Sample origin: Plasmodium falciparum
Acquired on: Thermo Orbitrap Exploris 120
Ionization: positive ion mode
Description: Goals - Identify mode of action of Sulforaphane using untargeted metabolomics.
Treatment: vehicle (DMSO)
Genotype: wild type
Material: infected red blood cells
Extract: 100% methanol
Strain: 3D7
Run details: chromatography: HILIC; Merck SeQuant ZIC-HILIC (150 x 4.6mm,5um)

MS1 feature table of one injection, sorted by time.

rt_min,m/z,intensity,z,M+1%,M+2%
2.28,873.774,4.4e5,-,-,-
2.28,851.789,3.5e5,1,38,-
2.28,679.473,3.3e5,-,-,-
2.28,828.575,3.3e5,-,-,-
2.28,897.774,3.0e5,-,-,-
2.28,795.518,3.0e5,-,-,-
2.30,90.507,5.8e5,-,-,-
2.30,800.545,5.6e5,1,49,-
2.30,806.591,3.4e5,-,-,-
2.30,83.282,2.5e5,-,-,-
2.30,652.538,2.4e5,-,-,-
2.30,90.619,2.3e5,-,-,-
2.31,747.518,2.5e6,1,41,-
2.31,842.591,2.1e6,1,50,18
2.31,778.560,2.0e6,1,39,-
2.31,752.544,1.6e6,1,47,-
2.31,87.841,1.3e6,-,-,-
2.31,797.534,1.1e6,-,-,-
2.31,84.950,1.0e6,-,-,-
2.31,85.285,9.8e5,-,-,-
2.31,87.952,5.6e5,-,-,-
2.31,769.502,4.5e5,1,72,-
2.31,823.549,2.4e5,-,-,-
2.33,625.519,2.3e6,1,46,-
2.33,85.174,2.2e6,-,-,-
2.33,773.534,2.2e6,1,47,-
2.33,88.065,2.1e6,-,-,-
2.33,780.575,1.8e6,1,43,-
2.33,573.488,1.4e6,-,-,-
2.33,738.528,1.4e6,1,48,25
2.33,627.536,1.2e6,1,48,-
2.33,88.176,9.9e5,-,-,-
2.33,87.617,9.3e5,-,-,-
2.33,591.535,6.5e5,-,-,-
2.33,802.559,5.8e5,1,63,-
2.33,549.488,5.5e5,1,44,-
2.33,623.504,5.5e5,1,54,-
2.33,563.504,5.4e5,1,43,-
2.33,835.532,5.3e5,-,-,-
2.33,799.550,5.1e5,-,-,-
